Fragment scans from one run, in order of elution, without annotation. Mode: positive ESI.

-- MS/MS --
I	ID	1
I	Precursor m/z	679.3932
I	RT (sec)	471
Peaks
moz 136.079 height 11.7
moz 155.086 height 11.7
moz 172.076 height 11.6
moz 195.123 height 11.2
moz 293.208 height 100.0
moz 294.215 height 17.4
moz 310.171 height 11.9
moz 409.171 height 88.1
moz 410.177 height 28.6
moz 622.032 height 33.0

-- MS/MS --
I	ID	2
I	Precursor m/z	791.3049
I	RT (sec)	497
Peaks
moz 156.078 height 9.4
moz 228.170 height 8.3
moz 247.131 height 8.3
moz 331.220 height 8.7
moz 379.155 height 9.2
moz 407.149 height 100.0
moz 408.146 height 18.8
moz 410.167 height 14.0
moz 511.340 height 9.8
moz 615.938 height 8.2

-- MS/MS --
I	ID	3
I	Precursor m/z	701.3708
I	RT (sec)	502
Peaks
moz 105.073 height 4.9
moz 221.096 height 3.8
moz 240.094 height 3.9
moz 356.298 height 3.6
moz 539.320 height 7.2
moz 540.322 height 3.8
moz 542.318 height 4.0
moz 665.406 height 4.3
moz 699.377 height 4.5
moz 701.371 height 100.0

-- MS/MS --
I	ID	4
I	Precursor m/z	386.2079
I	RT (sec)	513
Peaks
moz 83.051 height 8.0
moz 119.052 height 7.7
moz 147.115 height 8.6
moz 175.013 height 10.7
moz 227.048 height 11.6
moz 231.084 height 7.2
moz 257.057 height 16.2
moz 313.119 height 100.0
moz 314.121 height 21.9
moz 369.187 height 12.1

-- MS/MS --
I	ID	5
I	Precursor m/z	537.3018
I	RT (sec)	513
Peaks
moz 83.064 height 8.3
moz 126.071 height 10.9
moz 154.967 height 7.0
moz 173.068 height 9.4
moz 190.919 height 7.5
moz 192.933 height 7.2
moz 243.065 height 8.5
moz 256.912 height 9.0
moz 511.336 height 7.3
moz 537.304 height 100.0

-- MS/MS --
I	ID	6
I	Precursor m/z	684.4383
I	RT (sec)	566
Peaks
moz 90.059 height 6.7
moz 120.084 height 10.0
moz 124.114 height 7.1
moz 288.955 height 6.0
moz 328.991 height 6.4
moz 483.175 height 6.0
moz 622.024 height 63.0
moz 623.029 height 6.7
moz 624.023 height 6.5
moz 684.437 height 100.0

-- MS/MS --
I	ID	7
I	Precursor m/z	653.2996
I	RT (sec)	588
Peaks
moz 137.095 height 12.1
moz 165.090 height 31.1
moz 229.081 height 11.8
moz 444.153 height 11.6
moz 541.171 height 45.9
moz 542.175 height 18.5
moz 579.226 height 11.9
moz 597.231 height 58.5
moz 598.236 height 26.7
moz 653.297 height 100.0

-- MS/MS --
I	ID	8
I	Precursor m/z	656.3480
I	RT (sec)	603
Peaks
moz 162.076 height 98.5
moz 261.036 height 100.0
moz 280.260 height 17.2
moz 298.272 height 23.8
moz 534.481 height 26.0
moz 552.499 height 90.4
moz 553.502 height 30.6
moz 554.501 height 26.2
moz 579.227 height 15.9
moz 598.139 height 17.2

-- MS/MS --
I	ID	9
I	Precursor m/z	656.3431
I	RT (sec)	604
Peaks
moz 97.069 height 13.5
moz 98.061 height 18.2
moz 162.075 height 46.0
moz 163.059 height 20.7
moz 261.037 height 36.6
moz 280.268 height 19.9
moz 298.275 height 28.6
moz 534.481 height 14.3
moz 552.498 height 100.0
moz 553.500 height 31.1

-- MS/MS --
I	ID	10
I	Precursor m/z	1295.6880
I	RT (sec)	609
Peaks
moz 261.042 height 18.7
moz 438.069 height 9.0
moz 536.503 height 100.0
moz 537.501 height 31.6
moz 538.509 height 10.6
moz 598.127 height 27.7
moz 760.192 height 18.4
moz 1133.648 height 16.8
moz 1134.662 height 16.0
moz 1295.689 height 8.4

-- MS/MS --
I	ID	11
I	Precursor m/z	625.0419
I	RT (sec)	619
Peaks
moz 393.969 height 4.8
moz 413.977 height 3.8
moz 455.987 height 4.4
moz 475.993 height 5.3
moz 477.989 height 7.5
moz 540.007 height 16.2
moz 541.007 height 5.3
moz 558.016 height 6.1
moz 622.029 height 100.0
moz 623.031 height 40.8

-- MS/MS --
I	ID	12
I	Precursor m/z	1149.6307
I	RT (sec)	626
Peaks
moz 162.075 height 15.2
moz 261.038 height 16.0
moz 298.274 height 3.9
moz 534.482 height 3.5
moz 552.498 height 100.0
moz 553.501 height 37.9
moz 554.502 height 8.2
moz 598.136 height 22.5
moz 599.145 height 4.9
moz 1149.628 height 18.8

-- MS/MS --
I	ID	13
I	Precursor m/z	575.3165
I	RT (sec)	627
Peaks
moz 126.052 height 16.2
moz 162.077 height 100.0
moz 261.039 height 55.2
moz 262.037 height 27.0
moz 262.255 height 21.0
moz 280.264 height 40.1
moz 281.263 height 15.6
moz 298.273 height 22.2
moz 552.498 height 61.4
moz 553.498 height 23.3

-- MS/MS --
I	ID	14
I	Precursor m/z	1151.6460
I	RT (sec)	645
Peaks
moz 162.076 height 25.5
moz 261.038 height 14.3
moz 300.289 height 10.4
moz 554.514 height 100.0
moz 555.518 height 41.0
moz 556.522 height 14.1
moz 598.142 height 21.3
moz 599.151 height 8.8
moz 620.111 height 7.2
moz 1151.644 height 24.0

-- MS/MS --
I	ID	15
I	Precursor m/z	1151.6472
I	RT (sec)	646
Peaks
moz 162.073 height 24.3
moz 261.036 height 17.1
moz 300.294 height 8.4
moz 554.513 height 100.0
moz 555.520 height 60.2
moz 556.528 height 12.4
moz 572.513 height 9.0
moz 598.131 height 14.4
moz 599.154 height 7.4
moz 1151.644 height 19.0

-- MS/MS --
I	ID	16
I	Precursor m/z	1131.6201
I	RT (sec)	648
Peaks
moz 162.076 height 15.3
moz 261.038 height 27.8
moz 262.252 height 38.7
moz 516.477 height 45.8
moz 517.481 height 25.1
moz 534.487 height 100.0
moz 535.490 height 39.7
moz 598.136 height 24.5
moz 952.534 height 11.8
moz 1131.621 height 29.5

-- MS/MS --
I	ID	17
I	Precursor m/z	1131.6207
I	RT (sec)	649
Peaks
moz 162.076 height 22.9
moz 261.038 height 24.9
moz 262.254 height 28.2
moz 516.476 height 46.6
moz 517.480 height 22.3
moz 534.486 height 100.0
moz 535.491 height 36.6
moz 598.139 height 29.8
moz 952.540 height 12.2
moz 1131.618 height 19.5

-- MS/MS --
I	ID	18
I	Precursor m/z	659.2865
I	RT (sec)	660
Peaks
moz 142.095 height 4.0
moz 175.119 height 3.6
moz 194.968 height 4.0
moz 209.195 height 4.0
moz 250.254 height 3.9
moz 379.188 height 4.1
moz 527.177 height 4.7
moz 585.313 height 4.9
moz 639.315 height 6.2
moz 659.288 height 100.0

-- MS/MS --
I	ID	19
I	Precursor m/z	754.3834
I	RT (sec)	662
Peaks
moz 116.069 height 18.7
moz 118.086 height 100.0
moz 120.066 height 19.3
moz 393.088 height 20.3
moz 469.114 height 15.0
moz 525.186 height 16.5
moz 581.242 height 89.2
moz 582.245 height 26.9
moz 637.302 height 84.4
moz 638.308 height 45.2

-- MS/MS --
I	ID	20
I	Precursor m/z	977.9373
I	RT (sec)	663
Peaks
moz 581.240 height 10.5
moz 582.244 height 6.8
moz 637.305 height 33.0
moz 638.306 height 15.9
moz 639.315 height 6.2
moz 659.286 height 100.0
moz 660.289 height 43.2
moz 661.290 height 11.4
moz 662.296 height 3.3
moz 677.296 height 3.0

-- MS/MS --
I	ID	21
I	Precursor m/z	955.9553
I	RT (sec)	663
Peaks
moz 337.024 height 5.0
moz 393.089 height 6.9
moz 525.176 height 13.3
moz 526.184 height 5.4
moz 581.242 height 89.6
moz 582.246 height 27.0
moz 583.246 height 9.5
moz 637.304 height 100.0
moz 638.307 height 36.7
moz 639.309 height 5.0

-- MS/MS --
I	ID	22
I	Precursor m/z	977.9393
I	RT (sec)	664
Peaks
moz 397.914 height 5.2
moz 454.090 height 5.3
moz 525.177 height 9.1
moz 581.239 height 13.3
moz 637.298 height 23.9
moz 638.301 height 15.8
moz 639.314 height 6.7
moz 659.285 height 100.0
moz 660.291 height 68.2
moz 661.296 height 14.9

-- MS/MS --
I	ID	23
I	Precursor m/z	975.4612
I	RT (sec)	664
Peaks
moz 147.111 height 7.4
moz 365.891 height 6.9
moz 581.239 height 13.7
moz 637.301 height 35.9
moz 638.315 height 32.5
moz 639.305 height 9.4
moz 659.288 height 100.0
moz 660.288 height 31.4
moz 661.284 height 13.5
moz 853.156 height 8.3

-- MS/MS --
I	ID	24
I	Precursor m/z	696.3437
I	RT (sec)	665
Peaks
moz 116.076 height 7.2
moz 337.019 height 11.3
moz 393.076 height 12.5
moz 525.183 height 8.8
moz 581.240 height 40.9
moz 582.250 height 22.1
moz 637.305 height 26.9
moz 638.303 height 10.5
moz 659.092 height 9.2
moz 659.283 height 100.0

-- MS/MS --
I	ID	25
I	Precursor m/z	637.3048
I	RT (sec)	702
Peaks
moz 147.121 height 9.4
moz 165.113 height 9.0
moz 260.984 height 10.8
moz 315.076 height 7.6
moz 337.025 height 17.1
moz 393.091 height 12.7
moz 449.144 height 7.8
moz 469.124 height 10.9
moz 581.232 height 9.4
moz 637.305 height 100.0

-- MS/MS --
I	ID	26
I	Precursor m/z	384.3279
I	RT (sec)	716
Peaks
moz 128.032 height 15.3
moz 128.110 height 10.9
moz 145.052 height 8.2
moz 147.038 height 7.8
moz 191.144 height 9.9
moz 216.095 height 8.7
moz 216.121 height 9.3
moz 247.931 height 8.2
moz 251.927 height 8.2
moz 384.327 height 100.0

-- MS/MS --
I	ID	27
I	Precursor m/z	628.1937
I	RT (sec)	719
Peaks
moz 149.046 height 16.8
moz 223.063 height 58.1
moz 225.044 height 22.4
moz 285.009 height 24.0
moz 299.063 height 35.4
moz 355.069 height 100.0
moz 356.073 height 37.8
moz 357.067 height 27.0
moz 359.028 height 27.5
moz 371.100 height 22.2

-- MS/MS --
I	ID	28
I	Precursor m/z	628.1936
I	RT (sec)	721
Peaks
moz 223.065 height 71.6
moz 225.043 height 30.6
moz 266.999 height 22.3
moz 281.051 height 32.3
moz 285.010 height 41.6
moz 299.061 height 45.6
moz 355.070 height 100.0
moz 356.072 height 33.0
moz 357.071 height 29.8
moz 359.028 height 43.0

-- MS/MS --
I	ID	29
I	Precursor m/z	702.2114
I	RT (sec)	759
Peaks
moz 223.066 height 27.6
moz 281.053 height 26.5
moz 282.050 height 20.9
moz 285.010 height 31.7
moz 299.061 height 31.4
moz 341.012 height 20.4
moz 355.069 height 100.0
moz 356.066 height 23.2
moz 357.061 height 21.5
moz 359.030 height 21.5

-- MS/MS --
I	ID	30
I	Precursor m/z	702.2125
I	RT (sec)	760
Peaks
moz 223.064 height 58.1
moz 281.051 height 37.9
moz 285.012 height 31.5
moz 341.018 height 34.3
moz 355.069 height 100.0
moz 356.067 height 46.7
moz 357.067 height 34.3
moz 359.029 height 59.0
moz 371.100 height 39.4
moz 429.086 height 52.7

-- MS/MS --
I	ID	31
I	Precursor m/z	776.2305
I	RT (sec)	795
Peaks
moz 223.062 height 29.8
moz 281.049 height 32.7
moz 285.008 height 21.0
moz 299.066 height 29.4
moz 341.017 height 16.8
moz 355.071 height 100.0
moz 356.072 height 38.5
moz 357.068 height 27.8
moz 359.029 height 33.3
moz 371.101 height 42.4

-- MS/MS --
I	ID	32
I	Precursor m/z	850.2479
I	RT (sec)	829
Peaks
moz 223.061 height 25.2
moz 281.050 height 23.0
moz 285.011 height 37.9
moz 299.067 height 29.2
moz 355.071 height 100.0
moz 356.072 height 34.8
moz 357.064 height 25.9
moz 359.027 height 32.9
moz 360.033 height 20.9
moz 372.101 height 21.3

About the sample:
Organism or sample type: Solanum tuberosum
MS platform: maXis Impact
Material: potato tuber
Flesh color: Red
Strain: Mountain Rose
Method: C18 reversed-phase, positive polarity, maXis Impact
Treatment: Steamed
Title: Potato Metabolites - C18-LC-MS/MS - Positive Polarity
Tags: Potato metabolites
